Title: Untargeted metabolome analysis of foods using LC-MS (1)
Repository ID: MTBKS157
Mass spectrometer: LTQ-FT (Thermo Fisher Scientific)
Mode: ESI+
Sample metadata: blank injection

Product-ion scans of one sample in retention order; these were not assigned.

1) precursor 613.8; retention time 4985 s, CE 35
<peaks>
  596.3=12
  595.4=100
  591.2=25
  577.3=21
  567.5=32
  443.6=35
  389.6=24
  267.8=48
</peaks>

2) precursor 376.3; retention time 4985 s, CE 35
<peaks>
  360.0=22
  359.3=63
  351.9=80
  342.2=100
  341.4=18
  324.1=20
  314.3=7
  311.1=18
  304.0=16
  282.3=9
  153.8=9
</peaks>

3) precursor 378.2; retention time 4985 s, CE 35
<peaks>
  369.3=74
  360.7=100
  342.9=51
  337.3=64
  336.3=42
  289.1=35
  273.2=10
  241.3=71
  238.0=34
  217.1=55
  181.2=28
  161.0=31
  156.0=16
  150.8=26
  135.0=13
  121.1=45
  111.1=17
  107.1=7
</peaks>

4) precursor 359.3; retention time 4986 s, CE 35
<peaks>
  341.3=100
  323.3=3
  315.3=6
  287.3=4
  265.1=13
  251.4=24
  186.9=5
</peaks>

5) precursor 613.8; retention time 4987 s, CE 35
<peaks>
  613.6=16
  596.3=54
  595.4=100
  567.2=10
  508.3=22
  353.0=6
  307.3=22
  253.5=14
  227.6=16
</peaks>

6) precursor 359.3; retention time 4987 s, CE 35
<peaks>
  342.2=88
  328.9=67
  318.4=21
  309.4=25
  306.5=29
  291.6=22
  255.4=21
  252.3=67
  251.3=100
  248.2=22
  235.4=41
  230.3=22
  195.1=16
  169.2=19
  157.1=19
  151.0=46
  135.1=19
  113.1=26
</peaks>

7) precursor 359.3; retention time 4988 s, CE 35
<peaks>
  342.4=4
  341.3=100
  315.2=4
  313.5=9
  303.2=4
  273.1=5
  251.1=3
  187.1=3
  135.1=5
  133.1=5
</peaks>

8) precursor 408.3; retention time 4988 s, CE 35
<peaks>
  391.2=15
  390.5=100
  389.3=10
  367.1=19
  358.7=20
  341.3=22
  323.2=26
  316.1=8
  309.0=34
  275.3=12
  255.4=25
  251.3=19
  233.1=13
  219.1=7
  215.0=10
  211.3=14
  143.4=7
  141.0=14
</peaks>

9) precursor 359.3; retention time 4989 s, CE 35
<peaks>
  342.2=100
  328.8=35
  325.1=26
  310.7=19
  302.1=34
  266.2=95
  255.4=29
  253.2=22
  248.4=15
  225.3=17
  215.2=37
  213.1=35
  189.0=25
  183.4=14
  165.3=38
  155.2=45
  150.8=16
  138.9=18
</peaks>

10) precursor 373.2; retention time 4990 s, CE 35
<peaks>
  364.2=20
  355.3=100
  354.7=68
  342.2=9
  337.3=13
  332.2=14
  327.9=10
  326.9=9
  313.2=9
  311.5=22
  291.4=15
  281.1=25
  279.1=63
  265.2=32
  231.0=10
  211.4=8
  172.9=10
  170.9=10
</peaks>

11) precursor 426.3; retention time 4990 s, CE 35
<peaks>
  409.3=11
  408.2=100
  392.3=7
  390.3=4
  384.9=4
  377.2=5
  372.9=8
  351.8=3
  335.9=8
  332.4=3
  298.5=3
  280.9=14
  263.1=6
  247.5=5
  229.1=7
  201.0=4
  148.9=5
</peaks>

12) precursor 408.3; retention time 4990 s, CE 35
<peaks>
  397.1=55
  391.3=78
  390.1=22
  358.9=10
  341.4=100
  251.0=15
  225.2=31
  213.2=33
  197.2=58
  152.9=18
</peaks>

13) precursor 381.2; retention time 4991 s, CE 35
<peaks>
  363.2=100
  345.4=3
  335.3=4
  295.3=29
  185.3=8
</peaks>

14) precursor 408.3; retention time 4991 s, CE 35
<peaks>
  391.6=53
  390.6=41
  390.0=93
  373.0=81
  371.8=19
  366.8=39
  365.2=27
  359.1=100
  352.1=89
  341.1=49
  323.3=27
  305.6=40
  265.4=20
  258.4=17
  247.1=27
  244.3=23
  241.5=19
  217.2=60
</peaks>

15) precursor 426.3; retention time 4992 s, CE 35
<peaks>
  409.4=7
  408.2=100
  385.3=18
  333.6=7
  327.1=9
  320.3=3
  282.3=10
  245.4=10
  203.3=7
  155.0=9
</peaks>

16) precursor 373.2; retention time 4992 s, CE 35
<peaks>
  356.1=7
  355.3=100
  329.2=22
  328.3=5
  327.0=11
  311.2=11
  281.1=12
  279.0=37
  265.3=22
  243.4=11
  227.3=7
  189.1=8
  187.1=10
  182.8=5
  173.1=15
  161.1=15
  133.1=8
  123.2=17
</peaks>

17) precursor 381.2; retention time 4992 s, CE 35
<peaks>
  364.3=3
  363.3=100
  340.1=6
  305.1=6
  293.3=7
  283.1=4
  210.8=4
  199.0=5
</peaks>

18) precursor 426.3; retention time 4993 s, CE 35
<peaks>
  408.0=12
  391.3=100
  380.1=29
  373.5=24
  357.2=25
  328.2=67
  315.4=21
  238.3=76
</peaks>

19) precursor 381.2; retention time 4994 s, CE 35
<peaks>
  363.3=100
  352.6=7
  350.3=5
  339.7=3
  323.2=4
  307.4=6
  297.3=7
  259.1=4
  225.1=4
  193.1=3
  143.0=3
</peaks>

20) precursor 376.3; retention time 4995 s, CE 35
<peaks>
  359.7=8
  358.8=78
  353.0=7
  341.2=100
  340.2=13
  327.4=11
  295.5=5
  283.2=7
  279.3=6
  272.3=4
  239.2=13
  215.1=4
  212.7=4
  113.3=8
</peaks>

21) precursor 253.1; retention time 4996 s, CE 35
<peaks>
  253.1=67
  238.2=8
  236.7=10
  235.0=43
  225.2=63
  217.1=25
  207.3=42
  197.3=8
  190.9=8
  175.1=10
  153.0=16
  152.0=37
  150.7=100
  148.8=19
  137.0=30
  123.0=10
  120.8=13
  105.9=12
</peaks>

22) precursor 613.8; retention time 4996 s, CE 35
<peaks>
  595.4=86
  577.5=55
  568.6=100
  537.6=87
  499.7=62
  295.3=46
</peaks>

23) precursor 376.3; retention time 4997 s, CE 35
<peaks>
  358.8=100
  352.7=4
  345.3=10
  341.3=85
  340.3=4
  327.1=36
  324.3=3
  308.9=10
  228.8=8
  198.2=3
  180.9=6
  173.2=7
  168.0=9
  165.2=9
</peaks>

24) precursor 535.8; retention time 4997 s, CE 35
<peaks>
  526.3=31
  517.6=53
  504.9=18
  500.0=28
  490.2=57
  473.3=100
  472.7=36
  351.2=73
  344.9=35
  329.3=33
  308.9=21
  265.1=45
</peaks>

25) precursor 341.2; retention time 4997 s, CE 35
<peaks>
  324.4=100
  284.3=4
  218.2=4
  199.2=12
  157.2=7
  144.2=4
  134.8=4
</peaks>

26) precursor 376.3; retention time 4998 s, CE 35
<peaks>
  359.0=52
  346.3=4
  343.2=4
  341.2=100
  327.2=12
  301.1=6
  211.0=5
  173.1=3
</peaks>

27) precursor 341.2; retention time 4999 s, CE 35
<peaks>
  325.3=100
  312.2=6
  249.5=6
  122.8=4
</peaks>

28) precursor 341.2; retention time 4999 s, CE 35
<peaks>
  324.4=100
  323.3=25
  293.2=5
  248.1=3
  161.1=3
</peaks>

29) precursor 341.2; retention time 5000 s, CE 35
<peaks>
  323.3=100
  247.3=4
</peaks>

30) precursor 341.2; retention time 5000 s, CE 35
<peaks>
  325.3=100
  307.3=5
  259.0=4
  247.0=3
</peaks>

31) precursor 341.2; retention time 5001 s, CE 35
<peaks>
  324.4=100
  296.4=3
  293.1=4
  248.4=5
</peaks>

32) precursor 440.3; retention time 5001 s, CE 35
<peaks>
  422.2=100
  421.3=31
  411.8=82
  397.1=19
  394.6=79
  386.8=34
  381.6=16
  373.5=95
  371.2=29
  352.5=52
  340.0=47
  339.4=41
  308.9=28
  283.1=19
  269.2=40
  199.3=33
  181.1=26
  173.2=15
</peaks>

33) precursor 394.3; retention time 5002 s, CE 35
<peaks>
  380.3=100
  377.3=58
  376.4=47
  341.5=23
  281.2=29
  276.3=19
  254.4=14
  235.1=19
  185.1=22
  151.3=9
  149.0=18
</peaks>

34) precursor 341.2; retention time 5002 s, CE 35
<peaks>
  325.3=100
  307.2=4
</peaks>

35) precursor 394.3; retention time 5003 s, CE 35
<peaks>
  377.4=100
  376.3=59
  359.2=36
  352.9=11
  331.3=39
  323.5=18
  318.3=31
  310.3=17
  291.5=21
  271.2=59
  229.4=9
  214.7=16
  200.0=16
  155.2=56
</peaks>

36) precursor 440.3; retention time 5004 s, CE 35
<peaks>
  422.2=100
  412.5=8
  405.1=19
  394.0=7
  391.4=7
  386.8=18
  354.4=5
  339.3=9
  295.2=9
  283.2=5
  277.1=10
  247.1=7
  241.2=6
  215.1=11
  211.0=13
  201.3=15
  173.2=18
  153.2=5
</peaks>

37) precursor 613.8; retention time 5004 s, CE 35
<peaks>
  597.1=24
  596.2=59
  595.2=59
  578.4=30
  569.1=19
  521.5=12
  503.8=80
  485.2=24
  446.3=12
  431.2=20
  427.2=18
  386.6=60
  385.3=100
  309.2=18
  268.2=24
  198.7=32
  177.2=16
</peaks>

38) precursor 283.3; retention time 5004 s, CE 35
<peaks>
  265.3=100
  247.3=31
  239.4=7
  237.0=4
  227.2=3
  225.1=7
  197.3=3
  183.0=5
  165.0=5
  159.2=5
  154.9=3
  137.2=3
  134.9=10
  132.8=5
  121.0=4
  115.1=5
  109.1=8
  95.1=4
</peaks>

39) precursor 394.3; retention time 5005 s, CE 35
<peaks>
  377.7=40
  376.6=45
  375.7=16
  363.2=35
  359.2=14
  357.2=31
  351.7=34
  349.9=25
  345.3=52
  341.3=57
  309.2=75
  300.3=44
  243.2=26
  208.7=100
  207.8=14
  177.0=15
  149.2=26
  132.9=35
</peaks>

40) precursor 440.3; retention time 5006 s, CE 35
<peaks>
  422.0=52
  387.1=25
  383.8=15
  380.3=100
  297.1=12
  295.2=31
  216.8=17
  207.2=15
  175.3=15
</peaks>

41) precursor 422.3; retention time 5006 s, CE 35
<peaks>
  404.4=56
  387.3=62
  381.4=58
  378.2=29
  371.1=33
  305.9=33
  292.2=20
  265.2=100
  263.5=29
  239.2=25
  207.2=27
  199.1=29
  174.8=37
  173.0=22
  171.1=54
  161.0=20
  154.6=29
  146.9=47
</peaks>

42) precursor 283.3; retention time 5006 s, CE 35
<peaks>
  265.2=100
  263.5=4
  247.2=36
  241.5=6
  227.3=6
  225.2=7
  207.2=6
  205.2=4
  201.1=4
  195.2=6
  183.0=11
  176.9=9
  150.9=4
  149.0=10
  137.0=4
  109.0=7
  101.0=4
  96.9=4
</peaks>

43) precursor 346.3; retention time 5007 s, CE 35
<peaks>
  329.0=65
  328.1=100
  323.4=13
  315.3=16
  311.0=61
  297.3=18
  293.2=32
  279.2=39
  275.2=64
  253.3=25
  235.0=16
  225.3=20
  199.1=13
  197.3=17
  193.0=26
  182.6=13
  172.6=13
  139.1=19
</peaks>

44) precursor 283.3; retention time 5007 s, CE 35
<peaks>
  265.3=100
  247.3=17
  242.0=5
  225.2=6
  199.1=4
  182.8=5
  165.1=6
  163.0=5
  135.0=6
  133.0=3
  114.9=5
  109.1=4
  101.0=6
  94.9=7
</peaks>

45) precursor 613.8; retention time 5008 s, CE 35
<peaks>
  596.4=100
  595.1=19
  483.2=7
  455.4=11
  433.0=48
  410.0=21
  369.4=28
  295.7=20
  273.1=15
  257.1=12
  226.9=20
</peaks>

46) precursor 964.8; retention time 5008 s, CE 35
<peaks>
  939.3=100
  496.7=7
</peaks>

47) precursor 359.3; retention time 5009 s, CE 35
<peaks>
  342.3=100
  310.5=17
  306.4=35
  291.9=9
  288.4=9
  275.4=20
  266.2=12
  255.8=9
  251.3=42
  234.4=18
  233.4=13
  223.1=22
  215.1=17
  209.1=21
  151.0=6
  144.9=7
  137.1=10
  126.9=7
</peaks>

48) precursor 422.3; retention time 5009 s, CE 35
<peaks>
  404.5=49
  391.0=18
  379.8=30
  372.9=21
  359.3=14
  355.4=16
  337.0=59
  299.2=18
  281.0=18
  265.1=100
  263.4=19
  248.9=14
  247.4=28
  210.9=15
  199.3=27
  172.9=20
  169.0=14
  149.0=22
</peaks>

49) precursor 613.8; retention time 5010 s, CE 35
<peaks>
  600.8=97
  597.4=38
  595.2=30
  576.5=51
  533.7=65
  467.4=100
  420.6=44
  343.6=65
</peaks>

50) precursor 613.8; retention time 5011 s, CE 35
<peaks>
  609.3=17
  596.1=60
  595.4=100
  567.6=21
  503.9=27
  497.5=20
  494.2=21
  401.4=87
  329.0=18
  314.2=23
  296.9=20
  257.3=35
</peaks>

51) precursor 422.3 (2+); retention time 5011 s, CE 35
<peaks>
  373.1=35
  265.3=100
  261.1=58
  249.2=28
  219.1=91
  207.1=51
  185.2=21
  171.0=65
  143.4=28
</peaks>

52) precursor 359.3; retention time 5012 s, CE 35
<peaks>
  341.3=100
  331.3=11
  323.3=3
  265.3=9
  251.2=18
  186.8=9
  183.3=4
  121.2=13
  111.0=5
</peaks>

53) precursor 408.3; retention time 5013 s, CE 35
<peaks>
  390.2=34
  355.1=44
  343.1=23
  341.0=100
  323.3=62
  271.0=57
  257.1=27
  253.5=41
  249.0=12
  141.1=46
</peaks>

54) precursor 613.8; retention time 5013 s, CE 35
<peaks>
  461.3=100
</peaks>

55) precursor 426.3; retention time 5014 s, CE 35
<peaks>
  411.2=31
  409.1=53
  408.5=100
  376.2=27
  325.9=20
  299.4=25
  287.9=11
  187.3=52
  118.7=12
</peaks>

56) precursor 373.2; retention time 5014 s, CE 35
<peaks>
  355.4=100
  279.5=17
  273.2=12
  173.2=26
  161.8=9
  152.4=21
  147.2=15
  112.9=13
</peaks>

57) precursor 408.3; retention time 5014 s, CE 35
<peaks>
  391.0=67
  390.1=41
  359.4=100
  339.2=22
  323.6=53
  305.6=49
  207.0=40
</peaks>

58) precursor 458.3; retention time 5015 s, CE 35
<peaks>
  440.2=100
  412.4=50
  398.4=20
  377.5=17
  329.5=23
  324.9=9
  217.1=28
</peaks>

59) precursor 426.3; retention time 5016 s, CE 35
<peaks>
  408.2=87
  407.4=100
  368.1=36
</peaks>

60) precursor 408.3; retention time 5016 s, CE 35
<peaks>
  390.4=43
  355.0=82
  341.5=43
  306.0=39
  285.2=78
  271.4=90
  241.1=100
</peaks>
